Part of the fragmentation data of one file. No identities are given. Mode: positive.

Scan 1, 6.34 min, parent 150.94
133.88 4
132.92 100
131.95 21
129.88 7
127.79 5
109.84 14
103.92 29

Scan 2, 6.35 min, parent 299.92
282.05 13
280.99 100
270.95 4
169.92 36
168.89 4
167.89 65

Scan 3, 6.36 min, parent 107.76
98.68 11
97.67 9
96.47 14
95.91 55
95.33 34
92.94 27
90.90 14
88.81 67
86.87 6
83.95 6
78.89 100
64.91 3
60.97 32
59.95 9
59.05 6

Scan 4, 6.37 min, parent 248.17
231.03 7
230.04 22
228.97 16
201.01 5
118.86 6
117.91 100

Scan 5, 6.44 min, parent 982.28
966.25 16
965.35 27
964.33 100
963.25 68
953.46 7
947.34 7
946.63 8
937.33 10
936.16 8
920.91 3
907.64 5
874.82 4
835.90 3
797.10 5
663.37 5
569.17 3

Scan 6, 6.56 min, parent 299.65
282.04 14
281.01 100
169.86 29
168.89 4
167.86 62

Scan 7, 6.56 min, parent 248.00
230.95 6
230.01 20
229.01 15
201.01 5
118.93 6
117.94 100

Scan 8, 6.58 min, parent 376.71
366.16 3
360.16 5
358.92 19
358.07 24
357.07 14
353.42 3
332.92 3
329.97 4
329.13 5
317.12 5
315.07 4
308.03 7
291.84 5
286.22 4
264.37 3
262.04 9
260.98 14
260.04 5
247.96 7
245.01 15
244.13 4
229.88 100
229.05 4
155.84 4
139.98 11

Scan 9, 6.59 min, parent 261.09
243.14 11
241.85 25
233.20 100
226.29 12
215.92 4
128.85 10

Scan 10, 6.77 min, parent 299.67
282.04 9
281.01 100
169.90 32
167.84 67

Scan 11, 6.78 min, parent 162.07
150.95 4
145.02 4
143.90 100
142.87 26
132.88 32
129.93 14
115.89 12
114.84 8
102.88 39
101.91 11
89.86 24
83.85 19
59.87 44

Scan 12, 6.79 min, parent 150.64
132.88 100
131.89 20
129.88 5
127.81 5
109.81 16
103.91 33

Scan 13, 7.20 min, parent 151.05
139.31 3
133.89 4
132.90 100
131.93 21
129.88 5
127.82 6
109.85 18
103.90 30

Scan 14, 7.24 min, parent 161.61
143.96 100
142.91 39
132.91 45
129.94 21
115.98 11
114.87 9
102.89 43
101.90 12
89.86 35
84.03 22
59.85 47

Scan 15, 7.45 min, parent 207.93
198.28 3
190.89 15
189.89 100
189.05 21
139.94 36
137.09 3
122.75 60
120.86 3
110.03 4

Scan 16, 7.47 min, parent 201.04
190.91 25
185.95 4
174.89 74
173.95 100
169.77 20
169.04 44
168.01 30
161.01 8
160.09 42
158.08 7
156.99 26
156.00 15
147.23 4
122.96 13
115.94 6
113.92 7
111.18 10
104.93 9

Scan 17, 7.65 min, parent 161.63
143.89 100
142.90 45
132.83 50
129.96 21
115.88 13
114.87 12
102.85 45
101.88 12
89.89 40
83.82 24
59.88 53

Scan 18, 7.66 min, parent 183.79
174.97 5
174.44 16
173.85 7
171.29 9
166.89 10
165.98 100
164.94 34
162.51 10
160.43 4
156.03 7
154.97 5
153.77 5
141.94 5
139.13 3
138.03 10
136.94 16
135.95 3
124.81 8
111.92 3
104.85 4

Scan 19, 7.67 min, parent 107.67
101.20 4
99.77 3
98.01 4
95.36 10
92.72 6
88.99 23
86.45 8
78.95 100
60.92 13

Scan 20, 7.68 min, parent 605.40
589.04 9
588.02 50
587.02 100
572.01 6
561.10 4
560.06 10
557.09 5
355.01 11
347.99 18
345.07 4
331.05 8
329.98 36

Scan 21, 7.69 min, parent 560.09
546.12 13
545.03 48
543.90 3
542.40 4
541.81 7
541.04 3
532.90 14
531.02 5
529.92 8
529.12 4
518.10 4
517.10 7
511.84 4
499.10 5
490.96 7
481.20 4
405.16 6
346.69 27
345.78 100
330.41 4
327.92 65
320.97 4
301.11 6
288.72 5
274.09 6

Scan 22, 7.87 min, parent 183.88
175.16 3
174.44 26
173.92 3
171.98 3
171.14 7
166.92 9
165.87 100
164.99 27
162.52 5
160.64 5
155.97 8
154.90 7
140.03 4
137.89 9
136.90 18
135.94 3
124.97 6
104.96 5

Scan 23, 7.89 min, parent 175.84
166.15 4
158.92 43
157.95 72
157.03 100
139.89 5
129.96 33
128.90 11
115.93 34
111.89 7
103.90 4
83.87 7
59.83 38

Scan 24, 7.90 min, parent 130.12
112.91 6
111.95 27
101.12 4
87.86 14
84.96 7
83.86 100
74.07 4
70.88 9
69.81 90
62.00 4
59.92 14
57.92 7

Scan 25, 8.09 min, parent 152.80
143.16 6
140.38 10
139.83 5
136.04 5
134.92 100
133.95 42
131.55 4
129.88 9
128.86 25
127.86 4
124.95 5
123.93 5
122.99 4
111.80 16
110.85 69
109.89 15
107.96 5
107.02 3
105.90 12

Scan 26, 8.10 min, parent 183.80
174.31 31
171.28 10
167.02 5
165.93 100
164.94 38
162.39 12
160.48 8
159.48 3
155.99 10
154.95 7
153.19 4
141.85 6
137.91 12
136.95 18
124.88 6
122.92 4
115.95 5
114.78 3
104.96 6

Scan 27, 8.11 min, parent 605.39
589.07 8
588.04 56
587.04 100
571.98 6
561.18 3
560.09 11
557.04 6
355.01 11
348.93 3
347.94 17
344.97 3
331.01 7
329.97 40

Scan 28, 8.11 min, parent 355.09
346.81 9
345.87 58
345.28 9
331.15 5
329.04 24
327.94 100

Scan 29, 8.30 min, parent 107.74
97.53 11
96.47 10
95.80 12
93.36 17
90.84 7
88.79 48
80.00 8
78.90 100
67.04 3
60.90 22
59.92 17
59.01 7

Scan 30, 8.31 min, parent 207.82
199.14 4
198.16 6
190.92 14
189.94 100
189.10 13
176.02 5
139.94 53
137.12 4
122.73 59

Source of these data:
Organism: Streptomyces roseosporus
Instrument: LTQ FT
Sample: time: day 4; method: nanoDESI-MS, LTQ FT; extract: polar; medium: agar medium; treatment: untreated control; material: colony on agar
Data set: Streptomyces roseosporus vs. bacterial signaling metabolite
